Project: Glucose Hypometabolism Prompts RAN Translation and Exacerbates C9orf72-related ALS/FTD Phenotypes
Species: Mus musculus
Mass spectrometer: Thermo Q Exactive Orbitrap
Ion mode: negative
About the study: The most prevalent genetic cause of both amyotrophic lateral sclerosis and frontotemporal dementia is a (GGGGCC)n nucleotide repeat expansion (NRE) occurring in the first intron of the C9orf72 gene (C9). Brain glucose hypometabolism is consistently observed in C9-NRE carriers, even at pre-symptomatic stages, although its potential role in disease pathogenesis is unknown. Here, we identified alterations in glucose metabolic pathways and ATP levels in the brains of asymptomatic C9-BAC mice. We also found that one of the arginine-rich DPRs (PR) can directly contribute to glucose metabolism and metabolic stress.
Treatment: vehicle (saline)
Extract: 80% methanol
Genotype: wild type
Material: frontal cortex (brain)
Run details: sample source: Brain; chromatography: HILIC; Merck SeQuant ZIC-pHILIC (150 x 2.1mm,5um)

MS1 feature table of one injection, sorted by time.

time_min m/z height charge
8.49 177.019 2.3e4 -
8.49 208.028 2.2e4 -
8.49 187.109 1.9e4 -
8.49 158.126 1.9e4 -
8.49 139.007 1.9e4 -
8.49 381.031 1.8e4 -
8.51 307.043 2.2e5 1
8.51 125.900 6.1e4 -
8.51 139.051 3.0e4 -
8.51 141.011 2.8e4 -
8.51 289.140 2.6e4 -
8.51 96.987 1.9e4 -
8.53 347.036 1.6e5 1
8.53 177.034 3.5e4 -
8.53 328.975 3.4e4 -
8.53 329.026 3.3e4 -
8.53 265.030 3.1e4 -
8.53 253.093 3.0e4 -
8.53 135.050 2.1e4 -
8.53 134.865 2.0e4 -
8.55 313.931 6.8e4 -
8.55 236.953 3.8e4 -
8.55 183.027 3.6e4 -
8.55 196.074 2.4e4 -
8.55 250.129 2.3e4 -
8.55 340.924 2.1e4 -
8.55 218.140 2.0e4 -
8.57 302.122 7.2e4 -
8.57 131.010 6.4e4 -
8.57 339.105 3.8e4 -
8.57 171.020 3.5e4 -
8.57 237.950 1.8e4 -
8.60 256.059 6.3e4 -
8.60 372.116 3.6e4 -
8.60 379.099 3.5e4 -
8.60 204.124 2.2e4 -
8.60 278.124 2.2e4 -
8.62 206.103 1.9e5 1
8.62 349.125 1.3e5 1
8.62 220.082 1.2e5 -
8.62 209.067 7.0e4 -
8.62 303.055 4.9e4 -
8.62 361.089 4.0e4 -
8.62 169.062 4.0e4 -
8.62 281.051 3.4e4 -
8.62 364.052 3.3e4 -
8.62 119.040 2.4e4 -
8.62 217.119 1.9e4 -
8.64 175.025 2.1e5 -
8.64 280.104 1.0e5 -
8.64 347.025 1.0e5 -
8.64 169.098 9.2e4 -
8.64 174.012 9.1e4 -
8.64 225.109 7.1e4 -
8.64 198.090 7.0e4 -
8.64 308.099 6.8e4 -
8.64 130.014 6.5e4 -
8.64 263.041 4.5e4 -
8.64 266.088 3.2e4 -
8.64 195.044 3.1e4 -
8.64 253.050 2.8e4 -
8.64 165.030 2.6e4 -
8.64 269.075 2.4e4 -
8.64 100.012 2.2e4 -
8.64 180.034 2.1e4 -
8.64 113.989 2.0e4 -
8.64 133.052 2.0e4 -
8.64 112.012 2.0e4 -
8.66 263.097 2.3e5 -
8.66 228.084 5.0e4 -
8.66 252.145 3.8e4 -
8.66 160.061 3.8e4 -
8.66 193.035 3.2e4 -
8.66 269.088 2.3e4 -
8.68 179.056 2.9e5 -
8.68 343.187 1.2e5 1
8.68 143.991 6.6e4 -
8.68 142.975 5.7e4 -
8.68 125.900 5.6e4 -
8.68 209.004 3.5e4 -
8.68 250.057 2.7e4 -
8.68 291.007 2.0e4 -
8.68 401.156 2.0e4 -
8.68 185.057 1.9e4 -
8.70 354.083 6.5e4 -
8.70 80.975 4.8e4 -
8.70 346.162 2.2e4 -
8.70 123.989 2.0e4 -
8.72 202.987 2.3e5 1
8.72 253.031 2.2e5 -
8.72 242.052 2.2e5 -
8.72 187.010 1.2e5 -
8.72 256.086 7.4e4 -
8.72 329.172 3.9e4 -
8.72 272.062 3.2e4 -
8.72 425.191 2.4e4 -
8.74 163.025 2.3e5 -
8.74 146.966 1.3e5 -
8.74 225.061 5.4e4 -
8.74 372.093 4.9e4 -
8.74 360.130 3.3e4 -
8.74 160.977 2.5e4 -
8.74 141.986 2.0e4 -
8.74 84.991 1.9e4 -
8.76 248.054 5.9e4 -
8.76 188.972 3.7e4 -
8.76 237.950 3.3e4 -
8.76 265.044 2.7e4 -
8.76 92.007 1.9e4 -
8.78 219.014 1.9e5 1
8.78 262.069 1.6e5 1
8.78 166.072 6.1e4 -
8.78 383.122 5.4e4 -
8.78 344.073 4.6e4 -
8.78 236.953 4.1e4 -
8.78 199.072 3.9e4 -
8.78 284.991 2.5e4 -
8.78 326.110 2.4e4 -
8.78 318.046 2.4e4 -
8.78 254.029 2.3e4 -
8.78 668.342 2.1e4 -
8.78 82.972 2.0e4 -
8.78 254.027 2.0e4 -
8.78 135.020 1.9e4 -
8.80 338.073 2.0e5 1
8.80 215.033 1.2e5 -
8.80 118.918 9.8e4 -
8.80 218.963 7.8e4 -
8.80 354.032 6.8e4 -
8.80 323.055 4.6e4 -
8.80 217.030 3.7e4 -
8.80 196.011 3.1e4 -
8.80 201.113 2.8e4 -
8.80 237.025 2.7e4 -
8.80 157.014 2.3e4 -
8.80 247.057 2.3e4 -
8.80 284.051 2.2e4 -
8.80 330.057 2.2e4 -
8.80 182.013 2.0e4 -
8.80 366.054 2.0e4 -
8.82 126.020 2.5e5 -
8.82 313.931 1.3e5 -
8.82 336.057 8.3e4 -
8.82 320.011 6.3e4 -
8.82 225.055 2.5e4 -
8.82 268.049 2.4e4 -
8.82 224.040 2.2e4 -
8.82 242.080 2.2e4 -
8.84 180.088 3.0e5 1
8.84 159.077 2.1e5 -
8.84 192.034 1.3e5 -
8.84 384.061 2.0e4 -
8.86 125.900 5.1e4 -
8.86 128.072 1.9e4 -
8.89 200.068 5.2e4 -
8.89 365.036 4.7e4 -
8.89 317.995 3.9e4 -
8.89 132.067 3.2e4 -
8.89 300.021 2.1e4 -
8.89 233.924 2.1e4 -
8.91 311.062 5.3e4 -
8.91 365.085 3.6e4 -
8.91 138.023 3.6e4 -
8.91 112.015 3.1e4 -
8.91 266.015 2.1e4 -
8.91 293.000 2.0e4 -
8.91 251.041 1.9e4 -
8.93 202.012 2.1e5 -
8.93 226.012 1.2e5 -
8.93 157.014 5.6e4 -
8.93 228.009 4.3e4 -
8.93 215.994 4.3e4 -
8.93 201.004 2.3e4 -
8.93 242.044 2.3e4 -
8.95 436.964 2.6e5 1
8.95 359.038 2.3e5 1
8.95 389.049 1.9e5 1
8.95 137.036 1.8e5 -
8.95 375.033 9.5e4 -
8.95 350.109 7.5e4 -
8.95 376.065 7.5e4 -
8.95 393.033 5.7e4 -
8.95 110.985 4.7e4 -
8.95 371.051 4.3e4 -
8.95 132.868 3.9e4 -
8.95 288.996 3.7e4 -
8.95 514.941 3.1e4 -
8.95 253.009 2.2e4 -
8.95 395.046 2.1e4 -
8.95 133.052 2.1e4 -
8.97 267.025 2.1e5 -
8.97 349.028 7.7e4 -
8.97 168.078 4.2e4 -
8.97 431.031 2.8e4 -
8.97 141.022 2.7e4 -
8.97 343.011 2.0e4 -
8.99 89.047 9.1e4 -
8.99 294.047 5.3e4 -
8.99 292.031 2.7e4 -
8.99 275.985 2.5e4 -
